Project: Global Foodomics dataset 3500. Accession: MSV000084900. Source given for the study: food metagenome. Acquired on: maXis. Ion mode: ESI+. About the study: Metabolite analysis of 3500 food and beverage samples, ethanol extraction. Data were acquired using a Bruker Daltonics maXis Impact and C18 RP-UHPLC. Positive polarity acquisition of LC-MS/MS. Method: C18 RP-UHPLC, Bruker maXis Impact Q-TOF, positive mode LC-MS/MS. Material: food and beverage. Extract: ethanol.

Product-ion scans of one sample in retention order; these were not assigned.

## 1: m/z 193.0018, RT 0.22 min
84.9597 (30), 98.9753 (20), 102.9699 (5), 110.9749 (11), 116.9854 (7), 118.9204 (56), 123.9615 (6), 128.0200 (7), 128.9863 (7), 130.9305 (9), 132.9673 (12), 136.9307 (100), 140.9185 (5), 141.9721 (14), 143.0027 (6), 150.9754 (6), 154.9414 (71), 158.9281 (13), 158.9948 (5), 172.9525 (50), 174.8774 (10), 190.9616 (17)

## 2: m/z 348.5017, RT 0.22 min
98.9749 (15), 136.9279 (14), 138.0543 (16), 158.9949 (31), 168.0028 (48), 170.9961 (18), 172.9515 (15), 177.0071 (65), 180.0001 (20), 180.9778 (14), 182.9249 (19), 186.0078 (15), 186.9791 (21), 189.0067 (31), 192.8878 (19), 195.9846 (33), 196.9460 (16), 198.0126 (100), 200.9323 (20), 207.9882 (18), 209.9363 (25), 210.0121 (17), 210.9015 (15), 216.9874 (35), 218.9462 (20), 219.0193 (24), 220.8828 (26), 225.9954 (22), 228.0230 (16), 228.9076 (15), 238.8950 (51), 246.9205 (18), 256.9041 (44), 274.9124 (38), 286.9007 (15), 308.8759 (15)

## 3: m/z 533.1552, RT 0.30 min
182.0333 (12), 191.0383 (42), 200.0445 (36), 254.0539 (5), 261.0280 (8), 263.0600 (28), 272.0645 (49), 279.0392 (11), 281.0697 (25), 321.0478 (13), 344.0872 (8), 353.0909 (38), 362.0960 (100), 363.0978 (13), 381.0703 (8)

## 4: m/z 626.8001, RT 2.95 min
241.0799 (4), 279.0925 (4), 301.0728 (5), 309.9485 (5), 371.0653 (6), 385.2542 (7), 477.9885 (5), 540.0087 (6), 541.0125 (5), 542.0137 (12), 622.0265 (8), 623.0301 (42), 624.0324 (100), 625.0401 (9)

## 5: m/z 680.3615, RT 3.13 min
84.0796 (4), 120.0804 (22), 129.1019 (86), 130.1045 (5), 197.1655 (4), 207.1124 (9), 209.0918 (5), 226.1182 (26), 227.1209 (4), 235.1101 (11), 244.1283 (68), 245.1330 (8), 313.1493 (15), 331.1602 (22), 331.2321 (15), 332.1210 (12), 332.1597 (4), 350.1334 (18), 357.2126 (5), 367.1595 (4), 444.2475 (6), 446.2629 (8), 460.2191 (12), 478.2299 (47), 479.2299 (14), 533.2937 (5), 563.3188 (15), 564.3187 (4), 573.2994 (18), 574.3058 (7), 591.3120 (69), 592.3175 (24), 593.3206 (5), 662.3455 (5), 680.3603 (100)

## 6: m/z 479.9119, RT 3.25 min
70.0668 (6), 84.0817 (21), 86.0967 (77), 87.1006 (6), 110.0711 (83), 129.1015 (100), 130.1037 (10), 162.1020 (9), 167.0949 (5), 183.1110 (12), 184.1081 (29), 199.1089 (22), 199.1803 (21), 208.1077 (7), 209.0920 (66), 210.0917 (7), 211.1136 (9), 217.0820 (7), 222.0869 (6), 223.1540 (21), 226.1180 (52), 227.1029 (17), 228.1303 (7), 239.1142 (18), 243.1461 (18), 245.0762 (6), 251.1506 (16), 261.1433 (9), 339.2037 (6), 342.1292 (31), 343.1345 (6), 368.1566 (6), 398.2040 (25), 399.2057 (7), 443.1750 (7), 471.1722 (18)

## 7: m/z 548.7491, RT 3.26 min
70.0640 (8), 84.0425 (10), 101.0731 (27), 195.0753 (14), 209.0933 (9), 213.0853 (12), 215.1135 (7), 223.0740 (7), 225.1002 (6), 226.0826 (18), 229.1543 (100), 230.1563 (14), 240.0998 (11), 241.0792 (22), 242.0849 (6), 243.1097 (15), 258.1092 (21), 323.1353 (8), 337.1159 (12), 338.0978 (6), 351.1303 (14), 354.1424 (13), 355.1189 (6), 368.1594 (10), 369.1420 (28), 370.1473 (8), 372.1526 (16), 403.1237 (8), 420.1573 (7), 421.1429 (7), 438.1687 (12), 448.1460 (7), 465.1693 (7), 466.1553 (8), 483.1847 (18), 500.2146 (11)

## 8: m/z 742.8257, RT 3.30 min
101.0717 (12), 241.0823 (19), 243.1127 (8), 258.1080 (11), 278.1411 (5), 337.1134 (8), 354.1402 (6), 367.2494 (9), 369.1407 (34), 403.1229 (6), 407.1679 (42), 408.1749 (12), 438.1593 (14), 465.1709 (8), 466.1577 (8), 483.1826 (22), 484.1929 (7), 488.2668 (6), 500.2053 (11), 558.7547 (6), 594.2119 (13), 611.2435 (21), 612.2493 (12), 617.3088 (100), 618.3084 (28), 619.3138 (5), 723.2563 (12), 740.2831 (17)

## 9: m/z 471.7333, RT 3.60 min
70.0653 (4), 86.0958 (17), 108.0413 (7), 112.0859 (4), 119.0471 (10), 132.0999 (30), 133.1031 (5), 136.0750 (100), 137.0773 (11), 143.1152 (28), 153.0418 (6), 156.0093 (5), 156.0746 (11), 157.0953 (14), 185.0922 (8), 189.1217 (19), 190.1210 (4), 202.1117 (5), 209.0996 (6), 216.1207 (4), 227.1121 (47), 228.1152 (4), 244.1376 (30), 260.1071 (8), 261.1228 (4), 311.0782 (9), 320.1632 (5), 353.0822 (7), 379.2037 (14), 390.1758 (10), 391.1791 (4), 407.2002 (17), 408.2050 (7)

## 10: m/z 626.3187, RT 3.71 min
129.1013 (7), 136.0752 (22), 215.1385 (10), 239.1492 (5), 240.1325 (5), 504.2554 (6), 541.0075 (10), 622.0281 (5), 623.0320 (100), 624.0334 (24)

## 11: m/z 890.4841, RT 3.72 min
171.1128 (44), 270.1464 (12), 272.1605 (13), 288.1551 (12), 300.1220 (21), 300.1550 (42), 341.1837 (12), 359.1907 (17), 369.1754 (12), 385.2429 (14), 387.1874 (18), 399.1892 (16), 417.1958 (12), 452.2129 (56), 453.2188 (21), 460.2416 (14), 470.2236 (100), 471.2256 (25), 488.2342 (48), 489.2401 (13), 541.2692 (15), 551.2802 (23), 559.2728 (15), 559.3038 (16), 569.2924 (72), 570.2943 (33), 587.3038 (50), 588.3091 (18), 640.3325 (24), 641.3322 (15), 658.3393 (44), 659.3394 (22), 741.3799 (19), 759.3904 (27), 872.4665 (17), 890.4836 (86)

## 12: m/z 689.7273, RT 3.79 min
129.1013 (7), 136.0739 (4), 147.0751 (25), 173.1282 (26), 201.1231 (10), 216.0979 (7), 216.1343 (6), 226.1184 (14), 227.1021 (6), 233.1281 (6), 244.1283 (100), 245.1324 (14), 303.1322 (4), 354.2131 (11), 425.2518 (10), 470.7732 (6), 503.2445 (5), 504.2445 (9), 514.2841 (8), 524.3190 (10), 621.3734 (5), 643.3797 (4)

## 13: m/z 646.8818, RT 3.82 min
101.0709 (4), 129.1006 (6), 130.0481 (10), 136.0712 (4), 147.0755 (31), 173.1273 (7), 226.1557 (15), 244.1287 (100), 245.1314 (7), 634.4222 (4), 635.4359 (4), 644.0155 (7), 645.0079 (5)

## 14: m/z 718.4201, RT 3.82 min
115.0830 (4), 147.0746 (17), 169.1333 (30), 170.1380 (5), 185.1667 (20), 197.1280 (25), 198.1285 (6), 213.1590 (16), 226.1133 (6), 244.1278 (100), 245.1337 (17), 310.2110 (12), 354.2148 (10), 381.2831 (5), 407.1842 (6), 407.2543 (4), 425.2520 (18), 426.2506 (6), 496.3258 (4), 504.2467 (14), 505.2486 (4), 514.2780 (25), 514.7855 (17), 524.3190 (21), 525.3231 (13), 612.3444 (14), 612.8456 (9), 621.3617 (9), 622.3794 (5), 669.3890 (4), 685.3715 (4)

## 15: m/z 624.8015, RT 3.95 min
477.9887 (4), 540.0062 (11), 622.0286 (100), 623.0311 (17)

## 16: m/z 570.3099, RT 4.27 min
70.0663 (7), 120.0803 (100), 121.0833 (14), 129.1014 (20), 133.0586 (4), 141.1019 (18), 169.0969 (20), 186.1237 (10), 199.1073 (24), 217.1332 (36), 219.1483 (64), 220.1537 (5), 227.1027 (39), 228.1040 (5), 240.1316 (9), 245.1261 (9), 247.1447 (23), 248.1465 (5), 298.1553 (5), 315.1706 (7), 326.1710 (16), 333.1971 (4), 357.2139 (4), 360.2248 (6), 374.1697 (6), 386.2423 (4), 445.2314 (4), 462.2347 (5), 473.2440 (7)

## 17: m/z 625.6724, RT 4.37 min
393.9699 (5), 455.9864 (5), 475.9944 (5), 477.9879 (7), 540.0067 (18), 541.0079 (7), 558.0173 (7), 622.0293 (100), 623.0312 (81), 624.0337 (15)

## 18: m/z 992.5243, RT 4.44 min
86.0967 (25), 129.1019 (69), 157.1328 (41), 185.1288 (64), 187.1075 (95), 200.1391 (36), 229.0923 (24), 233.1275 (35), 261.1230 (56), 298.2117 (33), 315.2020 (65), 357.1544 (47), 363.2026 (22), 386.2386 (37), 424.1867 (48), 495.2239 (46), 504.2183 (23), 509.2712 (21), 526.2978 (31), 549.3045 (35), 617.3040 (26), 623.3187 (61), 624.3229 (25), 637.3305 (39), 654.3572 (42), 755.3390 (32), 784.4015 (41), 801.4235 (44), 802.4252 (24), 809.4197 (71), 810.4216 (32), 883.4355 (46), 897.4851 (26), 914.5114 (38), 915.5118 (22), 992.5256 (100)

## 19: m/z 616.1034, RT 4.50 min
120.0802 (90), 169.0961 (20), 204.1381 (19), 217.1341 (43), 219.1498 (100), 220.1454 (12), 227.1043 (34), 245.1284 (32), 247.1434 (71), 326.1690 (28), 327.1772 (15), 351.2017 (32), 351.9617 (13), 355.1628 (14), 393.9707 (17), 413.9744 (12), 450.2804 (13), 454.2285 (14), 455.9895 (16), 460.7484 (21), 461.2513 (15), 473.2415 (24), 475.9991 (14), 477.9935 (29), 496.2652 (19), 540.0051 (53), 549.6323 (22), 549.9865 (17), 558.0225 (29), 579.3122 (14)

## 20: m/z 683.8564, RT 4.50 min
120.0811 (63), 129.1015 (20), 141.0981 (8), 169.0952 (14), 186.1229 (10), 199.1104 (11), 217.1308 (24), 218.1364 (6), 219.1492 (100), 220.1503 (16), 227.1029 (20), 228.1055 (8), 245.1273 (19), 247.1441 (71), 248.1465 (9), 276.1557 (6), 318.1818 (12), 326.1696 (24), 327.1727 (5), 333.1799 (13), 403.2041 (12), 403.7153 (6), 445.2489 (8), 471.2229 (9), 473.2361 (8), 474.2404 (5), 476.7365 (5), 480.2487 (14), 525.2696 (21), 525.7717 (14), 560.7875 (17), 561.2901 (14), 561.7901 (5), 570.2940 (9), 622.0312 (7), 658.3610 (7)

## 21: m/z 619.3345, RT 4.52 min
219.1489 (6), 289.9429 (5), 331.9531 (9), 351.9607 (8), 353.9543 (4), 393.9697 (16), 395.9669 (4), 413.9762 (10), 415.9722 (13), 455.9884 (17), 457.9836 (5), 475.9932 (19), 477.9888 (37), 540.0056 (100), 541.0074 (6), 558.0159 (32)

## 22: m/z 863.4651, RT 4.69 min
147.0761 (14), 201.1221 (9), 244.1287 (100), 245.1310 (9), 299.1347 (5), 300.1913 (11), 337.2294 (4), 365.2187 (7), 609.3396 (7), 655.3413 (5), 776.4304 (5)

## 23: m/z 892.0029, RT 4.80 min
136.0753 (46), 169.1340 (16), 181.0959 (30), 183.1499 (10), 197.1289 (17), 211.1422 (17), 258.1089 (14), 264.1346 (10), 275.1010 (15), 292.1284 (100), 293.1320 (10), 310.2122 (10), 338.1357 (5), 342.2377 (38), 343.2411 (10), 393.1816 (5), 421.1706 (63), 422.1720 (14), 510.8002 (6), 518.2180 (6), 589.2963 (8), 615.8791 (6), 617.2906 (12), 618.2880 (7), 681.4205 (31), 681.9189 (23), 682.4207 (10), 730.3823 (14), 745.9394 (11), 746.4435 (8), 787.4012 (9), 799.4825 (5), 800.4852 (6), 826.4619 (9), 882.9963 (5), 892.0045 (78)

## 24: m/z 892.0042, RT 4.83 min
136.0751 (60), 137.0754 (9), 169.1335 (34), 181.0959 (43), 183.1460 (14), 197.1264 (23), 211.1407 (12), 230.1153 (7), 258.1045 (25), 264.1329 (13), 275.1007 (17), 292.1298 (100), 293.1335 (13), 310.2118 (10), 326.1754 (9), 338.1383 (7), 342.2367 (40), 343.2428 (7), 404.1417 (17), 421.1709 (64), 422.1763 (19), 518.2228 (6), 589.3031 (6), 616.3735 (7), 617.2976 (10), 618.2921 (10), 681.4249 (39), 681.9246 (26), 702.3751 (7), 730.3746 (7), 731.3799 (10), 745.9360 (16), 746.4407 (7), 799.4725 (7), 826.4532 (12), 892.0027 (53)

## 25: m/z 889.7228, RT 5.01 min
86.0955 (5), 110.0730 (13), 173.1279 (83), 174.1325 (10), 183.1489 (5), 187.1439 (18), 197.1284 (5), 198.1291 (4), 201.1211 (35), 202.1240 (5), 211.1426 (9), 215.1352 (10), 217.1178 (30), 251.1463 (10), 258.1466 (4), 284.1607 (19), 302.1689 (16), 314.1703 (100), 315.1732 (11), 369.2456 (6), 397.2453 (9), 415.2559 (5), 524.3115 (7), 809.3727 (5), 884.9847 (4)

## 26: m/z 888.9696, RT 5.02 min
86.0968 (11), 110.0695 (4), 136.0729 (7), 173.1287 (64), 174.1326 (9), 183.1503 (5), 187.1420 (14), 201.1228 (30), 211.1441 (4), 217.1185 (26), 235.1182 (6), 251.1482 (4), 274.1760 (6), 284.1610 (15), 302.1702 (19), 303.1749 (8), 314.1705 (100), 315.1722 (21), 363.1833 (5), 397.2429 (7), 573.3076 (5), 603.3206 (4), 809.3777 (5), 847.9401 (5)

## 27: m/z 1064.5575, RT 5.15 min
70.0657 (5), 120.0810 (5), 173.1287 (13), 201.1234 (11), 244.1282 (33), 245.1268 (5), 284.1601 (7), 296.1609 (5), 302.1695 (5), 341.1833 (100), 342.1856 (18), 367.2294 (5), 395.2249 (5), 488.2438 (5), 526.2662 (6), 527.2859 (6)

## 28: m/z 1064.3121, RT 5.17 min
120.0812 (8), 173.1284 (14), 201.1238 (14), 215.1404 (5), 244.1283 (27), 245.1312 (6), 296.1559 (4), 302.1714 (5), 341.1815 (100), 342.1852 (21), 343.1841 (5), 395.2298 (8), 488.2429 (5), 526.2653 (5), 527.2829 (5)

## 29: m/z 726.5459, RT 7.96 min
95.0858 (5), 121.1019 (5), 146.9816 (15), 149.1328 (4), 184.0736 (47), 294.3147 (6), 295.3203 (5), 304.2586 (6), 307.2972 (10), 335.2576 (100), 336.2595 (32), 337.2603 (8), 392.2922 (12), 542.4921 (11), 543.4854 (5), 544.5135 (11), 585.5270 (7), 589.5261 (5), 666.4863 (13), 667.4889 (6), 668.4992 (11)

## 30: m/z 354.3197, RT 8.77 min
86.0981 (7), 107.0712 (4), 108.0796 (8), 124.9992 (19), 184.0729 (100), 206.1902 (77), 207.1915 (8), 208.2061 (5)

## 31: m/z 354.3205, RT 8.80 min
86.0950 (5), 108.0808 (12), 121.0906 (5), 124.9998 (22), 184.0724 (100), 185.0781 (5), 206.1899 (81), 207.1939 (10), 208.2064 (5)

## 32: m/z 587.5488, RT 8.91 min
558.0187 (5), 587.5485 (100)

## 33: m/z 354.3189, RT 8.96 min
86.0974 (6), 108.0798 (7), 124.9998 (15), 184.0723 (100), 185.0747 (6), 206.1900 (90), 207.1934 (13), 340.3482 (4)

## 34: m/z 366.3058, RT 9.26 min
125.0002 (16), 184.0732 (100), 185.0768 (6), 208.2064 (39), 209.2100 (7), 236.2372 (28), 237.2404 (5), 340.3591 (4)

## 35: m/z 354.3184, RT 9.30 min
125.0000 (23), 184.0739 (100), 206.1894 (10), 208.2047 (28), 209.2083 (6), 236.2355 (8)

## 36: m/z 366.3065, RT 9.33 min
86.0963 (5), 124.9995 (16), 184.0731 (100), 185.0769 (4), 208.2056 (56), 209.2088 (8), 236.2362 (7)

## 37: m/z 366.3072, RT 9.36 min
124.9993 (16), 184.0732 (100), 185.0762 (6), 208.2055 (64), 209.2079 (7), 236.2372 (9)

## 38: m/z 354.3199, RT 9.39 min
82.0654 (5), 86.0975 (10), 124.9994 (20), 184.0728 (100), 185.0728 (6), 206.1900 (24), 208.2056 (59), 209.2084 (6)

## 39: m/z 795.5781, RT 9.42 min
146.9820 (14), 184.0732 (100), 185.0758 (6), 601.5213 (7), 623.4971 (10), 624.5061 (5), 747.4937 (10), 784.5897 (15), 785.5966 (6)

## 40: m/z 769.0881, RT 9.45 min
164.0090 (9), 184.0730 (100), 185.0767 (6), 570.5247 (4), 603.5322 (7), 604.5355 (5), 625.5150 (5), 694.5146 (10), 723.4972 (5), 753.5950 (7), 766.5376 (10), 767.5415 (5)
